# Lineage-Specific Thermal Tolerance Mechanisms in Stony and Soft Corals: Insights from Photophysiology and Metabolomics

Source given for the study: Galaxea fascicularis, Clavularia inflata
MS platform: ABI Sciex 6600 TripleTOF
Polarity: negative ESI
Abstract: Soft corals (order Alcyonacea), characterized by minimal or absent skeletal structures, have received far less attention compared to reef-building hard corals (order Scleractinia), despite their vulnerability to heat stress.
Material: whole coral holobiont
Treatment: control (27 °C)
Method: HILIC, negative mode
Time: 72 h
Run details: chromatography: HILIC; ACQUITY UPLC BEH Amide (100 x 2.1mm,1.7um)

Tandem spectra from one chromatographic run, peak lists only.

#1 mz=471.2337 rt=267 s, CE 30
154.0599[20]; 154.0698[20]; 234.1266[33]; 236.9885[100]; 339.1818[50]; 471.2339[23]

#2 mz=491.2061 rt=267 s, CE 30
491.2037[100]

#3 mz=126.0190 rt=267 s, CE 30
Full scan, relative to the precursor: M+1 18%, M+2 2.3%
41.9995[100]

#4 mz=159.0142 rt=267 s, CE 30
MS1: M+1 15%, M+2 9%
59.0135[100]

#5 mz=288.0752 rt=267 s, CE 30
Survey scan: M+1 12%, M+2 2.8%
59.0157[12]; 130.0866[100]; 142.9667[16]

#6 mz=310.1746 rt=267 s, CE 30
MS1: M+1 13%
89.0253[11]; 114.0593[97]; 126.0600[30]; 130.0858[90]; 152.0559[56]; 167.0831[19]; 177.1039[20]; 195.1094[100]; 195.1204[21]

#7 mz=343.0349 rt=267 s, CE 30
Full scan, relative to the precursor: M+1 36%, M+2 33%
59.0143[55]; 157.0329[14]; 201.0241[100]; 283.2591[4]

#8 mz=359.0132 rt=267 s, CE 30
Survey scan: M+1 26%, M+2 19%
59.0145[33]; 156.9802[6]; 157.0366[5]; 173.0130[18]; 201.0263[20]; 217.0037[100]

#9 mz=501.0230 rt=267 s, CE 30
201.0259[10]; 217.0017[100]; 359.0091[62]; 471.2643[37]

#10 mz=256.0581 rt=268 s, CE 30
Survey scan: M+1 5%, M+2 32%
61.9921[100]

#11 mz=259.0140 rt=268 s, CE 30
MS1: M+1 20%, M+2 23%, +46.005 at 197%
59.0184[40]; 96.9588[82]; 138.9708[12]; 199.1679[73]; 259.0132[100]

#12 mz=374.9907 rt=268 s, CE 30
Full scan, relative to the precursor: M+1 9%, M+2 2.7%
59.0147[18]; 173.0118[18]; 217.0032[100]; 314.9673[5]

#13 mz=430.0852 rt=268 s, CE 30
59.0125[10]; 130.0876[15]; 217.0017[53]; 272.0915[66]; 288.0757[100]; 400.2213[11]; 400.2396[5]

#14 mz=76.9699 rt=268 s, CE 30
59.9689[100]

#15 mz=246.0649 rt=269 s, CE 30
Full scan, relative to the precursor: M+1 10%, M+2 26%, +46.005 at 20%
130.0834[100]

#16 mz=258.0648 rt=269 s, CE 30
59.0172[100]

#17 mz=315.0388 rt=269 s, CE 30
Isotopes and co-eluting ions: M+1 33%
59.0160[56]; 80.9653[92]; 88.0398[42]; 173.0143[45]; 217.0054[100]; 248.9861[89]; 255.2374[81]

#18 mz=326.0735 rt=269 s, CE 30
148.0421[40]; 191.0831[45]; 246.0399[10]; 290.0488[100]

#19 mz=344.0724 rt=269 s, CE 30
59.0143[51]; 110.9822[9]; 134.0466[35]; 157.0354[14]; 158.0381[14]; 201.0247[70]; 202.0295[100]

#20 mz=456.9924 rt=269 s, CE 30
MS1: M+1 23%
216.9968[100]; 356.9370[28]; 375.0047[58]

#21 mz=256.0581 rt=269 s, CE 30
61.9859[100]

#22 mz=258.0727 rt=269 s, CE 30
59.0145[39]; 61.9870[100]; 88.0417[24]

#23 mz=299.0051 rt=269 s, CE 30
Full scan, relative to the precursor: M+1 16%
59.0141[65]; 156.9848[13]; 157.0319[18]; 172.9608[14]; 173.0131[100]; 201.0272[30]; 217.0027[99]

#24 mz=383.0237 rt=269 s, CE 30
159.0114[62]; 159.0189[31]; 266.1426[100]; 282.2204[41]

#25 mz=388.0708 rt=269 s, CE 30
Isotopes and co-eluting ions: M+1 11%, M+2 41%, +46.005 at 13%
61.9904[11]; 212.0746[100]

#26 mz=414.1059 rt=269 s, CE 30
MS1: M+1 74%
59.0161[8]; 116.0677[7]; 129.0666[15]; 130.0738[12]; 272.0973[73]; 384.1885[100]

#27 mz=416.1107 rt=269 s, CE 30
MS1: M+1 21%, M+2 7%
126.0231[13]; 139.0363[14]; 198.0708[86]; 201.0176[42]; 214.0707[17]; 224.0562[18]; 256.0773[13]; 342.0694[36]; 374.0999[49]; 416.1050[100]

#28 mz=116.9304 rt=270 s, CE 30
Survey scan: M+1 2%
59.0146[40]; 99.9226[32]; 99.9300[100]

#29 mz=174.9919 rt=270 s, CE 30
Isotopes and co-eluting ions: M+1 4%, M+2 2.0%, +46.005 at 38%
59.0146[100]; 114.9737[10]; 159.0281[6]

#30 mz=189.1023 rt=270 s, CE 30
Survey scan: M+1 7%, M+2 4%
129.0898[100]

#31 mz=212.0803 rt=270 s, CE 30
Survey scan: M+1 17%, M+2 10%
130.0876[100]

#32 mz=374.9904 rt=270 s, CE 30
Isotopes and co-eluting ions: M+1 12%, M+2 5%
59.0148[13]; 173.0128[12]; 217.0016[100]

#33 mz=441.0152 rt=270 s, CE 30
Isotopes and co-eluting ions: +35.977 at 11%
59.0135[9]; 217.0019[100]; 291.0703[8]; 352.0624[9]; 366.0753[9]; 381.0940[5]

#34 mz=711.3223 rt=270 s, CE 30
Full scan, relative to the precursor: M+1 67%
431.1946[7]; 596.2554[15]; 711.3259[100]

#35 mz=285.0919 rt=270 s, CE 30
59.0153[40]; 61.9888[100]; 203.0262[27]

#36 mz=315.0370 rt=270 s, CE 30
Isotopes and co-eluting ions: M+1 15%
59.0156[57]; 80.9658[100]; 87.0083[35]; 173.0129[49]; 217.0014[44]; 248.9729[94]

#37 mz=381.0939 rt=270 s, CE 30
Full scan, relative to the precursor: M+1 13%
260.9548[100]; 304.0711[54]

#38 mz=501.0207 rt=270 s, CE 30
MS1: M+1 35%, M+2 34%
201.0197[21]; 217.0014[100]; 358.9997[21]; 359.0189[52]

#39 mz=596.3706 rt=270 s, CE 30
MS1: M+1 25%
428.2841[25]; 596.3725[100]

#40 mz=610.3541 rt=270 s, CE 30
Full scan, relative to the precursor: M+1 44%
610.3553[100]

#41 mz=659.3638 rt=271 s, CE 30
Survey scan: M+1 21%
61.9882[32]; 365.1133[26]; 596.3652[100]

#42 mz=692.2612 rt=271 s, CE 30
662.2515[100]

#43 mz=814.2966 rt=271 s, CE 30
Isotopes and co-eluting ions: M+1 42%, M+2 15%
538.2827[12]; 538.3168[7]; 811.7219[4]; 814.3076[100]

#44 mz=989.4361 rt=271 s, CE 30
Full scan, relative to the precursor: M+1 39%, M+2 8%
754.8503[25]; 916.4302[34]; 989.4426[100]

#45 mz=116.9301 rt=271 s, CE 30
59.0135[42]; 99.9282[100]

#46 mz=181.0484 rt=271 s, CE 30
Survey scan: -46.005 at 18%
41.9988[100]

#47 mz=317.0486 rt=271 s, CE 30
59.0146[66]; 131.0030[22]; 159.0147[92]; 173.0200[19]; 174.9965[42]; 175.0276[26]; 216.9986[100]; 256.9834[47]; 280.9903[24]; 298.9774[25]

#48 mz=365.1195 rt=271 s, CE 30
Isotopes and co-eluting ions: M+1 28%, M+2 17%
59.0144[17]; 82.0313[26]; 147.0927[27]; 189.1040[50]; 201.0119[72]; 232.0507[100]; 246.0567[46]; 269.0894[12]; 276.0617[24]

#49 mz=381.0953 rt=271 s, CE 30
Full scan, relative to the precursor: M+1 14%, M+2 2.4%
59.0130[19]; 149.1071[40]; 216.9995[36]; 217.0064[55]; 260.9627[100]; 308.0817[14]; 323.0993[30]

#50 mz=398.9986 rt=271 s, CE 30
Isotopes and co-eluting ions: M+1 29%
59.0142[29]; 159.0148[43]; 217.0050[100]; 238.9916[52]; 256.9429[27]; 298.9830[44]; 298.9990[59]; 301.0155[59]; 317.0109[45]; 320.9400[91]

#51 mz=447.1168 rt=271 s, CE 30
289.0952[100]; 365.1212[56]

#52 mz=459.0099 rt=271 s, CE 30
59.0133[7]; 159.0154[35]; 217.0041[40]; 298.9956[25]; 301.0143[25]; 317.0036[100]; 372.9623[23]; 372.9867[9]; 414.9725[34]; 422.9525[15]

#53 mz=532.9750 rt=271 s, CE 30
217.0029[51]; 374.9677[17]; 375.0057[100]

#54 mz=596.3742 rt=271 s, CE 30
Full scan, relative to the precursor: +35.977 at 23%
411.2686[42]; 596.3721[100]

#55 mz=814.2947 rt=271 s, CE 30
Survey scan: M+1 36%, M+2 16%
538.2789[8]; 736.3239[9]; 770.2952[17]; 814.2841[100]

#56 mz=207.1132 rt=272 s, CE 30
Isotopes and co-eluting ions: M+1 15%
87.0433[100]; 136.0515[62]

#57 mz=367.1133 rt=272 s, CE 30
187.1140[100]

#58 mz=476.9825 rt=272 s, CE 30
198.9550[44]; 216.9974[30]; 334.9697[19]; 374.9460[100]; 416.9416[42]

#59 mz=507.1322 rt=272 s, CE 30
447.1155[100]

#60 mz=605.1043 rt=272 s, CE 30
463.0916[100]

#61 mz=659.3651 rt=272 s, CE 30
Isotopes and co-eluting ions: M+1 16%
61.9886[35]; 359.0044[19]; 596.3674[100]

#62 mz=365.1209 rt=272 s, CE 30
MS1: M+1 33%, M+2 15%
59.0148[28]; 141.0006[32]; 147.0953[22]; 149.1121[49]; 189.1027[100]; 201.0273[82]; 271.1037[24]; 275.0866[18]; 287.0835[25]; 290.0693[31]

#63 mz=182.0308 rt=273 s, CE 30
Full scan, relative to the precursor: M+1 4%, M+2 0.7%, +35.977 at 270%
41.0163[11]; 42.0001[100]; 69.0121[31]; 139.0307[37]

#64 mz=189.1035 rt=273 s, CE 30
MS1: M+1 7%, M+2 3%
59.0146[100]

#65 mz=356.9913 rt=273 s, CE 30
59.0141[100]; 61.9876[26]; 256.9855[52]; 256.9968[26]

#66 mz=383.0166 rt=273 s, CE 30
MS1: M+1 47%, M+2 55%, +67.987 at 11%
159.0155[100]; 256.9709[58]; 301.0335[39]; 306.0479[24]

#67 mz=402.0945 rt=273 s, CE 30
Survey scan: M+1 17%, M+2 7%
44.0152[5]; 61.9899[33]; 113.0209[7]; 139.0334[16]; 169.0276[12]; 184.0557[100]; 242.0033[14]; 242.0732[32]; 342.0735[32]; 402.0956[18]

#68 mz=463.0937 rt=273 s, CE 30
59.0140[100]

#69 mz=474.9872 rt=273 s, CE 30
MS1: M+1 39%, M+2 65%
217.0003[19]; 240.9707[7]; 298.9736[15]; 314.9545[8]; 314.9707[15]; 317.0037[100]; 431.2326[9]

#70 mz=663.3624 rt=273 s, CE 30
619.3354[100]

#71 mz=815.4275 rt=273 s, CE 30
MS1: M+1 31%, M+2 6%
559.1866[92]; 577.2211[4]; 815.4308[100]

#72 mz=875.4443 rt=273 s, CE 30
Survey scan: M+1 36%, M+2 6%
559.1907[17]; 815.4272[100]

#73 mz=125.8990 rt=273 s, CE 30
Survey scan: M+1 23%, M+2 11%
41.9986[100]

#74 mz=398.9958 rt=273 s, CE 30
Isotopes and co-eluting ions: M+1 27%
89.0255[38]; 216.9973[83]; 272.9089[27]; 272.9629[53]; 298.9796[14]; 316.9500[100]

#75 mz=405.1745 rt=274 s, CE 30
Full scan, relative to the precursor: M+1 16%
59.0178[27]; 170.0947[23]; 261.1269[100]; 331.1778[64]

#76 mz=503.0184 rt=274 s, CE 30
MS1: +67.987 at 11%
141.0154[17]; 217.0002[100]

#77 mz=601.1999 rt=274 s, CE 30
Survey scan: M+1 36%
556.9839[100]

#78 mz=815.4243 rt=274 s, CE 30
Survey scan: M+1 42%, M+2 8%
559.1553[5]; 559.1891[48]; 577.1884[20]; 815.4255[100]

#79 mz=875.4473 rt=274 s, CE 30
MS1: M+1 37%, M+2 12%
559.1859[10]; 815.4236[100]; 815.5526[6]

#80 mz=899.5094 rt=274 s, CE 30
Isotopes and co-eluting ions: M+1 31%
382.0274[2]; 815.4224[6]; 839.3926[6]; 899.5154[100]

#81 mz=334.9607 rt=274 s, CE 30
99.0125[100]; 112.9892[89]; 274.9388[56]; 298.9505[87]

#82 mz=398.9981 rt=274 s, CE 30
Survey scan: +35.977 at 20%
59.0138[14]; 71.0160[8]; 159.0176[53]; 201.0227[7]; 217.0035[14]; 272.9633[23]; 298.9827[16]; 316.9425[25]; 316.9920[100]; 317.0149[25]

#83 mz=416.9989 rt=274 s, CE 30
59.0141[19]; 330.9569[24]; 338.9712[32]; 354.9973[12]; 356.9628[38]; 356.9809[100]; 398.9954[97]

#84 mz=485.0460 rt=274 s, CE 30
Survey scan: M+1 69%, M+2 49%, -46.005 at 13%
59.0162[16]; 201.0212[100]; 338.9298[31]; 343.0500[59]; 425.9626[9]; 440.9145[27]

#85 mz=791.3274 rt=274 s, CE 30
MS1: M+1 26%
791.3422[100]

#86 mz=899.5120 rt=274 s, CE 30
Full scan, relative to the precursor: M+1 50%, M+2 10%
130.0874[1]; 364.0269[1]; 577.1940[3]; 839.4082[12]; 899.5117[100]

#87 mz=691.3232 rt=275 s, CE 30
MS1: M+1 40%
528.2729[7]; 573.9850[4]; 590.2701[15]; 628.8755[4]; 647.3022[100]; 691.3279[80]

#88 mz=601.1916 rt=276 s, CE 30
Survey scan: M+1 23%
59.0165[17]; 111.0089[18]; 130.0903[15]; 131.0323[12]; 323.1013[73]; 437.1057[14]; 465.8941[15]; 556.9860[100]; 557.3040[16]; 601.1958[75]

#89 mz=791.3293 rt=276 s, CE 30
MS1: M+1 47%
130.0900[2]; 761.3326[1]; 791.3384[100]

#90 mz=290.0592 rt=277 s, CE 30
46.9963[100]

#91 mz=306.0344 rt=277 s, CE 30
59.0168[100]; 61.9868[77]

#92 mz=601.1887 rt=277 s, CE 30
141.0126[50]; 556.9581[75]; 556.9789[100]; 557.0226[50]

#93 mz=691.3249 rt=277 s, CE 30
315.1728[3]; 590.2852[20]; 647.2812[14]; 647.3046[33]; 647.3272[10]; 647.3663[2]; 673.3251[10]; 691.3304[100]

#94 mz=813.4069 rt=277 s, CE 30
559.1741[38]; 559.2048[19]; 813.4182[100]

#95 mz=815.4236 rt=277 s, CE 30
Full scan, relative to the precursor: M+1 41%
253.0943[2]; 415.1472[5]; 559.1873[45]; 559.2292[2]; 577.1967[12]; 815.4284[100]

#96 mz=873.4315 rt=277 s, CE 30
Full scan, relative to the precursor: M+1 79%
559.1694[5]; 559.1876[13]; 756.8113[4]; 813.4096[100]

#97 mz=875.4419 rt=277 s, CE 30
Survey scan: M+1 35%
559.1776[9]; 815.4252[100]

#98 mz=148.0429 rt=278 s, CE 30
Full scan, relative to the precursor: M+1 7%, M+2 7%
46.9964[100]

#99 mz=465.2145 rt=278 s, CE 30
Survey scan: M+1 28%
145.0944[26]; 145.1033[26]; 189.0752[30]; 260.0710[94]; 292.1743[100]; 300.9743[51]

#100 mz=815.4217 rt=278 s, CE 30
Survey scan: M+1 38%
397.1291[9]; 559.1860[33]; 577.1943[15]; 815.4311[100]
